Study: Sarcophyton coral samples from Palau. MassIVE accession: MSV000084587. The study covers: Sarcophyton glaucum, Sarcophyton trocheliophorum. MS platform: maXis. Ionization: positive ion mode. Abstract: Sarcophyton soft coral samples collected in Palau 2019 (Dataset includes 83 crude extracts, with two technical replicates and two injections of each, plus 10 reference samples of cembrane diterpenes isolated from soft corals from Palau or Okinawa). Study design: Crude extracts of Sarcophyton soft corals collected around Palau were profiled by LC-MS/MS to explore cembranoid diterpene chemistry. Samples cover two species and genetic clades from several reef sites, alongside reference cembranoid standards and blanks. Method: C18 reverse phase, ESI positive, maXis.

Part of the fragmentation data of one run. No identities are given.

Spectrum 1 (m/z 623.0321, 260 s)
mz,intensity
623.0310,999
540.0031,906
477.9851,378
558.0154,278
475.9893,208
393.9623,197
455.9836,175
413.9703,137
541.0062,119
415.9637,110
331.9419,108
351.9500,85
457.9810,60
289.9292,46
125.9613,45
290.9153,44
478.9812,42
333.9374,41

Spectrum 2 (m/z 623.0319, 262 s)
mz,intensity
623.0320,999
540.0029,899
477.9846,351
558.0155,306
393.9631,203
475.9875,175
455.9830,159
415.9639,122
331.9427,122
413.9703,117
541.0070,105
351.9481,86
457.9771,74
289.9292,68
478.9857,45
287.9341,39
373.9578,38
329.9471,38
395.9587,38
353.9437,37
269.9218,37

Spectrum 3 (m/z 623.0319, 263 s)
mz,intensity
623.0322,999
540.0035,941
477.9844,325
558.0153,312
393.9625,204
475.9898,192
455.9829,188
415.9649,124
541.0067,123
413.9712,120
331.9420,111
351.9485,81
289.9302,71
269.9229,52
353.9443,47
373.9551,47
395.9577,46
290.9120,42
478.9818,42
457.9796,37
411.9748,37
125.9627,37

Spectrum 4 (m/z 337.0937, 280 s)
mz,intensity
337.0935,999
130.9714,65
121.0713,53
188.8957,52
250.9235,52
308.0708,45
93.0366,45
147.0899,44
135.0889,42
177.9485,40
196.9900,39
225.9709,39
105.0367,38
139.0840,36
143.0078,33
255.9157,32
231.1175,31
285.0424,30
157.0724,30
171.0910,30

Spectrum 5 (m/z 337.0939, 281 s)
mz,intensity
337.0944,999
162.8923,161
102.0586,108
232.9096,98
308.0819,98
186.9017,97
105.0363,92
165.0649,79
135.0853,69
243.9037,69
314.8953,69

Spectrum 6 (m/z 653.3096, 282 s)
mz,intensity
337.0946,999
336.1078,410
338.0964,239
341.1974,106
339.1817,81
337.1671,58
448.9740,39
355.2042,36
80.9147,34
342.2019,33

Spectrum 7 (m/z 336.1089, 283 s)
mz,intensity
336.1125,999
308.0777,137
161.0736,89
134.0798,83
107.0548,61
252.9180,61
243.1284,54
114.9741,54
218.8996,54
98.9640,53
225.1426,53
229.1777,52
262.9094,52
84.9254,51

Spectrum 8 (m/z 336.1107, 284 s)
mz,intensity
336.1095,999
280.9179,117
131.0555,102
192.9049,62
250.9205,62
308.0767,58
157.0737,54
135.0886,49
183.0932,49
229.1478,49
200.9486,49
258.8610,47

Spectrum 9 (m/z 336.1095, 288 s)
mz,intensity
336.1091,999
280.9237,108
145.0748,91
276.8751,85
132.0591,69
91.0192,65
198.8932,59
308.0750,53
242.9281,52
142.0475,50
175.0920,49
158.8992,48
159.0913,47

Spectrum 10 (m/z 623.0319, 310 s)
mz,intensity
623.0316,999
540.0031,828
477.9842,281
558.0137,278
475.9899,184
393.9624,174
455.9807,161
413.9685,117
541.0068,107
415.9656,102
331.9429,72
351.9506,61
289.9293,61
353.9446,50
457.9795,48
269.9214,46
559.0193,37
290.9132,34
287.9341,34

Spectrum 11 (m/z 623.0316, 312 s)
mz,intensity
623.0328,999
540.0034,897
477.9860,337
558.0164,283
475.9882,193
393.9615,179
455.9818,157
415.9680,127
413.9692,116
541.0065,110
351.9518,90
331.9434,84
289.9305,59
457.9767,55
291.9258,54
329.9486,48
559.0172,37
269.9227,36
290.9136,35

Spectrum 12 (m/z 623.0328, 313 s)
mz,intensity
623.0317,999
540.0039,915
558.0154,303
477.9861,299
475.9883,241
393.9619,165
455.9824,154
415.9662,120
541.0077,117
331.9424,104
413.9691,91
351.9494,89
289.9292,66
457.9762,51
290.9120,43
353.9464,40
291.9254,38
287.9344,38

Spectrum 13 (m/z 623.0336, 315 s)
mz,intensity
623.0319,999
540.0029,848
477.9859,305
558.0150,270
393.9626,201
475.9889,195
455.9805,154
413.9703,135
415.9643,123
331.9424,111
541.0055,102
351.9503,72
457.9776,54
478.9850,53
353.9446,45
373.9537,43
269.9213,41
391.9690,40
289.9285,39

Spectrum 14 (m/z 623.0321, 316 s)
mz,intensity
623.0314,999
540.0038,903
477.9857,336
558.0131,277
475.9909,215
393.9630,191
455.9818,169
415.9666,152
413.9711,114
351.9503,109
541.0057,106
331.9431,102
457.9766,65
289.9304,62
353.9475,48
333.9394,45
269.9209,44
125.9622,43
371.9580,42
391.9660,38

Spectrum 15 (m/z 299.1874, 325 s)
mz,intensity
186.1973,999
157.0747,499
159.0909,440
145.0742,299
131.0600,290
105.0383,274
119.0533,242
161.0727,241
147.0880,221
173.1080,199
175.0897,196
232.9087,182
95.0512,173
93.0370,170
135.0545,153
187.2012,149
214.9032,147
133.0737,145
143.0581,141
130.9744,140
213.1039,140
232.9496,134
171.0935,131
187.0881,123
191.1208,123
250.9225,123
183.0863,118
102.0938,116

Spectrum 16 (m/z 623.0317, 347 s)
mz,intensity
623.0313,999
540.0036,829
477.9851,350
558.0152,318
455.9822,194
475.9874,184
393.9625,174
413.9694,123
415.9658,109
541.0062,103
351.9512,91
331.9432,86
457.9767,72
289.9316,50
353.9455,48
291.9238,38

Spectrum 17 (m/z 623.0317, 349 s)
mz,intensity
623.0318,999
540.0033,869
477.9846,359
558.0153,304
475.9872,189
393.9612,184
455.9820,177
413.9709,126
415.9656,114
331.9420,109
541.0076,101
351.9489,78
289.9297,52
291.9244,52
478.9789,49
353.9473,47
457.9740,46
290.9137,46
395.9575,43
391.9668,42
349.9534,39
333.9337,36

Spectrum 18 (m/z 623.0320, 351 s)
mz,intensity
623.0328,999
540.0037,816
477.9842,312
558.0148,288
475.9899,178
393.9627,170
413.9706,137
455.9807,132
415.9666,106
331.9411,96
541.0059,81
289.9297,78
351.9498,71
457.9808,59
353.9458,48
287.9325,45
291.9251,42
269.9236,40
395.9612,38
125.9620,36
333.9377,36
373.9579,35

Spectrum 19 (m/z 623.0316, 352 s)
mz,intensity
623.0317,999
540.0037,868
477.9843,303
558.0145,275
475.9874,201
393.9626,178
455.9811,175
413.9706,152
415.9669,137
331.9436,89
541.0048,83
351.9513,74
289.9281,60
329.9467,55
269.9213,48
287.9330,48
353.9482,41
291.9264,40
395.9588,38
559.0211,36

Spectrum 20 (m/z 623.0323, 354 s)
mz,intensity
623.0311,999
540.0027,824
477.9849,385
558.0146,305
393.9633,199
455.9811,191
475.9888,174
331.9435,132
413.9688,131
541.0076,99
415.9667,96
351.9492,70
457.9799,49
395.9600,46
559.0150,46
478.9865,45
353.9483,44
269.9203,43
291.9251,42
289.9291,40
290.9150,38
287.9332,38

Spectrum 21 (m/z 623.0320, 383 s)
mz,intensity
623.0317,999
540.0034,872
477.9850,305
558.0156,303
475.9895,187
393.9629,185
455.9833,161
413.9701,111
331.9442,103
415.9632,95
351.9497,81
541.0076,76
289.9285,67
457.9792,54
373.9559,51
395.9616,43
559.0167,39
353.9448,38
329.9492,38

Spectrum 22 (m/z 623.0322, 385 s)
mz,intensity
623.0325,999
540.0035,907
477.9842,383
558.0151,297
475.9868,200
393.9640,181
455.9821,164
415.9667,135
413.9704,125
541.0067,121
331.9420,101
351.9488,78
353.9453,61
457.9793,55
559.0179,51
289.9287,49
478.9861,46
329.9455,40
290.9123,40
352.9331,40
373.9583,38

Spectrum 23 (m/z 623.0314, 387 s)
mz,intensity
623.0316,999
540.0045,780
477.9834,295
558.0148,264
475.9886,174
393.9638,165
455.9827,156
413.9711,102
541.0061,99
415.9659,92
331.9426,85
457.9749,54
351.9504,50
329.9457,41
289.9286,40
311.9351,39
373.9547,38
395.9621,37
269.9214,36
371.9587,33

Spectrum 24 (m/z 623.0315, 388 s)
mz,intensity
623.0316,999
540.0034,840
477.9851,310
558.0146,276
393.9616,201
475.9875,188
455.9816,173
415.9655,123
541.0043,116
331.9426,112
413.9690,100
351.9507,72
289.9290,69
353.9439,55
269.9223,40
333.9390,37

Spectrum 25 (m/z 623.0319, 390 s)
mz,intensity
623.0319,999
540.0040,883
477.9840,317
558.0145,263
475.9890,210
393.9630,181
455.9815,169
413.9721,135
331.9422,126
541.0046,119
415.9668,104
351.9491,78
289.9283,68
457.9805,55
353.9444,51
478.9800,50
395.9576,49
373.9547,45
269.9203,42
287.9327,42
125.9617,38

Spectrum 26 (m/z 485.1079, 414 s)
mz,intensity
485.1071,999
184.0522,63
194.9087,51
315.1096,49
314.8872,49
278.8917,48
228.1760,47
313.0778,46

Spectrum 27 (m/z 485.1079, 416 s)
mz,intensity
485.1079,999

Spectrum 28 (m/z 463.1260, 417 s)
mz,intensity
299.0490,999
225.0246,783
223.0454,598
281.0367,304
300.0505,209
226.0273,163
282.0390,148
207.0111,147
224.0454,111
355.0596,101
284.9941,94
227.0018,91
149.0171,84
283.0263,83
301.0464,78
266.9847,70
208.0130,68
73.0085,61
265.0056,55
285.9948,55
356.0563,54
302.0483,49
297.0706,40

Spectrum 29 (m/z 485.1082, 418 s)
mz,intensity
485.1094,999
130.9709,60

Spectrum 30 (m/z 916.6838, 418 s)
mz,intensity
916.6879,999
510.3869,461
104.0748,307
511.3926,204
184.0511,138
226.9303,90
898.6823,88
548.5506,66
158.9391,54
554.7225,50
531.5293,49

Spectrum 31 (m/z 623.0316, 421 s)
mz,intensity
623.0325,999
540.0031,966
477.9855,372
558.0159,304
475.9899,207
455.9809,188
393.9622,183
415.9644,152
413.9694,134
331.9418,126
541.0083,108
351.9514,78
289.9294,76
457.9771,70
245.9192,50
395.9567,48
478.9841,44
333.9402,41
274.9172,41
329.9472,41
391.9678,40
602.0233,40
287.9335,40

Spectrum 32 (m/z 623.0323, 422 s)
mz,intensity
540.0031,999
623.0324,987
477.9848,337
558.0156,309
475.9894,187
393.9615,176
455.9817,170
413.9707,124
415.9653,119
331.9428,107
541.0114,93
351.9501,85
457.9807,72
289.9298,68
373.9591,54
290.9162,46
125.9626,44
333.9388,43
478.9850,40
267.9254,38

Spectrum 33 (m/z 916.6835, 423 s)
mz,intensity
916.6841,999
510.3900,526
184.0504,270
104.0755,229
511.3970,206
548.5449,149
492.3732,82
105.0755,73
549.5372,62
550.5601,56
106.0835,55
899.6732,53
457.2699,52
508.8675,50
90.9383,50

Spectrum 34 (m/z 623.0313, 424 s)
mz,intensity
623.0320,999
540.0045,948
477.9843,279
558.0168,270
455.9827,172
393.9617,171
475.9873,162
413.9703,111
415.9658,103
331.9413,102
541.0074,97
351.9487,59
457.9786,47
478.9882,45
289.9281,44
373.9573,39

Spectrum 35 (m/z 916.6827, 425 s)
mz,intensity
916.6832,999
510.3899,313
104.0750,261
184.0499,203
105.0780,122
226.9324,100
548.5341,76
200.9347,55
511.3930,55
492.3908,54
549.5515,53
710.7664,52
898.6547,52
572.3470,50
573.3543,46

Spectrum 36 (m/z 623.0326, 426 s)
mz,intensity
623.0320,999
540.0036,868
477.9843,328
558.0162,289
475.9894,187
455.9828,183
393.9622,164
415.9655,112
541.0065,106
413.9698,106
331.9424,88
351.9481,64
457.9782,56
289.9279,55
395.9606,44
478.9806,42
125.9613,42
311.9364,38
291.9250,38
333.9385,36
411.9712,36

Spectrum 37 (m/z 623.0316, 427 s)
mz,intensity
623.0317,999
540.0038,887
477.9848,381
558.0149,278
393.9624,214
455.9813,177
475.9910,141
415.9667,140
331.9425,117
413.9686,115
541.0034,94
289.9294,74
351.9510,58
290.9112,45
457.9766,45
353.9452,44
269.9215,44
125.9633,39
559.0173,36

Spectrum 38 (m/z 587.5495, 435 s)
mz,intensity
587.5459,999
128.9227,54
245.0351,48
519.2285,46

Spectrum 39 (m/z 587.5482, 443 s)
mz,intensity
587.5459,999
557.9984,67
509.1064,55
128.9249,46

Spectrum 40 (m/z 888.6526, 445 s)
mz,intensity
888.6516,999
104.0750,549
184.0515,290
510.3906,240
482.3573,234
483.3552,163
520.5089,163
158.9400,152
870.6436,143
511.3988,98
544.3109,94
226.9344,68
502.5062,65
619.8465,59
357.2011,58
490.7952,58
521.5103,57
105.0789,56
262.2374,56
166.0414,55
518.4908,55
262.9081,54
629.9904,54
701.6070,54

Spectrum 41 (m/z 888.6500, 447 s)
mz,intensity
888.6528,999
104.0751,297
482.3533,264
510.3852,222
520.5068,171
184.0514,146
226.9316,126
871.6392,109
870.6559,87
464.3487,86
90.9411,77
550.8789,71
553.2636,70
548.8466,61
483.3748,60
508.8286,60
502.4941,59
545.3248,58
572.3411,55
200.9311,54

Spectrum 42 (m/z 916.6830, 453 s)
mz,intensity
916.6827,999
104.0741,651
510.3884,629
184.0514,233
511.3957,219
548.5331,156
530.5305,94
898.6844,88
572.3431,74
216.9029,49
549.5538,47
140.0436,47
160.9995,47
368.0373,45
493.3814,45
336.8753,37
339.1856,37
373.1957,37

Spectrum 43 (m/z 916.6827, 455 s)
mz,intensity
916.6807,999
510.3861,697
104.0748,408
184.0506,144
548.5423,109
898.6737,101
511.3886,90
492.3869,80
899.6476,74
158.9373,61
572.3411,48
588.5466,48
90.9426,43
368.0536,41
857.6035,41
350.0276,40
216.9083,39
154.9851,37
550.5569,37
124.9726,36

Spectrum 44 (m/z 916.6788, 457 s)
mz,intensity
916.6804,999
510.3858,618
104.0747,378
184.0512,270
511.3893,268
898.6719,191
548.5406,131
530.5241,122
549.5407,76
492.3784,69
572.3470,65
550.5497,62
436.3567,52
369.2107,52
587.5389,52
226.9339,50
86.0600,46
158.9373,44
264.2515,44
899.6745,41
200.9309,40
222.0744,40
399.2885,39

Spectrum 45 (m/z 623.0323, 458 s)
mz,intensity
623.0319,999
540.0035,832
477.9843,292
558.0159,244
393.9620,220
475.9896,175
413.9703,162
455.9821,139
415.9666,119
331.9444,102
541.0060,100
289.9295,93
351.9478,74
457.9767,54
353.9452,42
559.0194,42
349.9546,40
287.9345,40
290.9137,38

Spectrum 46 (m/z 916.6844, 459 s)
mz,intensity
916.6853,999
510.3841,489
104.0746,206
511.3938,170
548.5403,150
184.0503,126
898.6664,86
572.3516,60
492.3720,59
590.3566,54
530.5323,46
899.6711,45
549.5379,38
158.9394,37
914.6625,36
290.9724,33
336.9087,32
135.0938,32

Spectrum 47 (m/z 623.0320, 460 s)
mz,intensity
623.0314,999
540.0044,751
477.9835,260
558.0142,233
475.9890,160
455.9827,156
413.9695,145
393.9625,140
415.9626,113
541.0046,105
331.9415,102
351.9496,77
289.9313,61
457.9796,57
291.9258,50
353.9464,41
478.9804,36
290.9142,36
333.9418,35
269.9199,34

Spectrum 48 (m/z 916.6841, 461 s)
mz,intensity
916.6811,999
510.3895,395
104.0740,310
184.0504,237
511.3935,131
898.6754,100
899.6727,94
492.3753,92
548.5368,89
530.5226,49
512.3932,45
90.9412,44
350.0290,41
572.3458,39
549.5327,36
550.5422,36

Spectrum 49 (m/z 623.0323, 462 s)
mz,intensity
623.0317,999
540.0038,825
477.9849,323
558.0136,263
393.9641,225
475.9892,192
455.9828,156
331.9418,152
415.9625,109
413.9691,103
541.0059,96
351.9508,60
457.9811,52
289.9278,52
290.9135,44
311.9369,43
269.9217,39
352.9326,36
333.9398,35

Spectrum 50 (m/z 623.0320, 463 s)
mz,intensity
623.0319,999
540.0039,904
477.9853,350
558.0151,277
475.9893,190
393.9620,180
455.9823,175
413.9686,125
331.9432,112
415.9638,93
541.0073,93
351.9512,64
289.9298,62
559.0142,52
457.9787,47
373.9571,46
311.9374,42
274.9173,39
290.9114,39
395.9594,38

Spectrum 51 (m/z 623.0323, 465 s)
mz,intensity
623.0329,999
540.0036,775
477.9850,270
558.0152,226
393.9622,175
475.9899,169
455.9822,156
415.9664,116
541.0061,112
331.9416,97
351.9506,84
413.9715,79
289.9292,68
559.0181,48
373.9545,42
457.9747,41
290.9108,40
478.9845,40
